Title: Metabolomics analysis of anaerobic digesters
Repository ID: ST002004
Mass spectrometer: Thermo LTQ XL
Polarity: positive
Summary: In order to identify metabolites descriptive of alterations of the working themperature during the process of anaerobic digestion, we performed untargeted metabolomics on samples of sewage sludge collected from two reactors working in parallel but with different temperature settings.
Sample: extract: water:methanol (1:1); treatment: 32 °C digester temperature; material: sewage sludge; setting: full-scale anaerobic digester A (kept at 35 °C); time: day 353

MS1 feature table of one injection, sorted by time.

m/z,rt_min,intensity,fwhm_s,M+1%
96.922,6.17,1.5e4,18,-
231.251,6.17,1.1e4,6,-
164.107,6.17,9.0e3,6,-
536.389,6.17,8.6e3,7,-
101.071,6.20,3.1e5,6,-
60.044,6.20,3.0e5,5,-
302.305,6.21,7.2e4,10,15
176.139,6.21,1.9e4,17,-
113.071,6.21,8.5e3,15,-
340.358,6.23,1.3e4,7,-
146.094,6.23,9.9e3,21,-
223.075,6.23,8.3e3,18,-
226.253,6.23,8.0e3,9,-
83.060,6.24,1.4e4,14,-
285.102,6.24,1.1e4,31,-
120.966,6.26,1.3e4,7,-
290.273,6.26,1.2e4,6,-
400.357,6.28,1.5e4,13,-
394.353,6.28,7.9e3,28,-
274.227,6.29,1.1e4,16,-
274.237,6.31,1.5e4,7,-
274.218,6.31,9.5e3,13,-
277.283,6.31,8.1e3,12,-
101.071,6.32,3.0e5,3,-
328.321,6.32,2.9e4,16,-
521.335,6.32,1.7e4,24,-
112.050,6.32,1.1e4,6,-
256.257,6.32,1.0e4,17,-
177.032,6.34,1.2e4,22,-
346.310,6.34,1.1e4,11,-
277.281,6.34,9.8e3,6,-
407.206,6.35,2.3e4,44,-
331.340,6.35,8.4e3,7,-
275.271,6.36,5.0e4,15,-
520.332,6.36,4.0e4,20,-
274.253,6.36,3.8e4,11,-
274.294,6.36,3.3e4,13,-
274.251,6.36,2.5e4,13,-
391.353,6.36,1.1e4,19,-
275.331,6.36,7.7e3,12,-
274.289,6.38,6.6e4,22,18
573.555,6.38,1.7e4,5,-
274.244,6.38,1.7e4,18,-
274.309,6.38,1.7e4,20,-
212.118,6.38,1.0e4,18,-
358.343,6.39,9.7e4,13,32
274.261,6.39,6.4e4,16,-
275.288,6.39,1.1e4,9,-
300.289,6.41,3.9e5,10,12
274.281,6.41,1.9e5,13,16
274.267,6.41,1.8e5,13,-
406.202,6.41,8.2e4,47,-
274.209,6.41,3.7e4,16,-
274.292,6.41,3.5e4,13,-
274.256,6.41,3.4e4,16,-
274.142,6.41,3.3e4,21,-
541.261,6.41,1.5e4,8,-
112.888,6.41,1.5e4,23,-
242.238,6.41,1.3e4,4,-
273.223,6.41,8.1e3,10,-
342.373,6.42,1.9e4,10,-
274.248,6.44,2.0e4,4,-
151.096,6.44,8.5e3,10,-
113.153,6.44,8.4e3,19,-
368.425,6.45,5.2e4,12,29
274.298,6.45,2.7e4,14,-
274.300,6.45,2.1e4,13,-
274.314,6.45,1.6e4,20,-
284.098,6.47,1.0e5,29,-
286.274,6.48,4.3e4,13,-
318.279,6.48,3.7e4,13,24
322.055,6.48,2.2e4,33,-
81.044,6.48,1.3e4,45,-
272.258,6.50,2.1e5,11,-
274.267,6.50,1.1e5,5,-
274.238,6.50,2.0e4,13,-
330.311,6.51,7.4e4,13,16
274.296,6.51,2.7e4,14,-
274.340,6.51,1.7e4,13,-
120.966,6.51,1.4e4,8,-
348.326,6.51,1.2e4,14,-
340.393,6.51,8.2e3,13,-
312.362,6.53,1.1e4,13,-
565.362,6.53,8.8e3,13,-
112.624,6.53,7.7e3,13,-
112.896,6.54,1.4e4,13,-
79.989,6.56,2.3e5,21,-
316.296,6.56,3.5e4,13,-
273.262,6.56,3.1e4,14,-
274.251,6.56,2.1e4,9,-
536.326,6.56,1.5e4,20,-
247.246,6.56,1.0e4,23,-
258.243,6.57,3.7e5,9,11
74.096,6.57,4.4e4,4,-
435.251,6.57,1.3e4,34,-
310.346,6.57,9.7e3,4,-
155.154,6.57,9.7e3,8,-
354.336,6.59,1.1e4,23,-
325.072,6.60,1.1e4,15,-
60.063,6.60,8.6e3,18,-
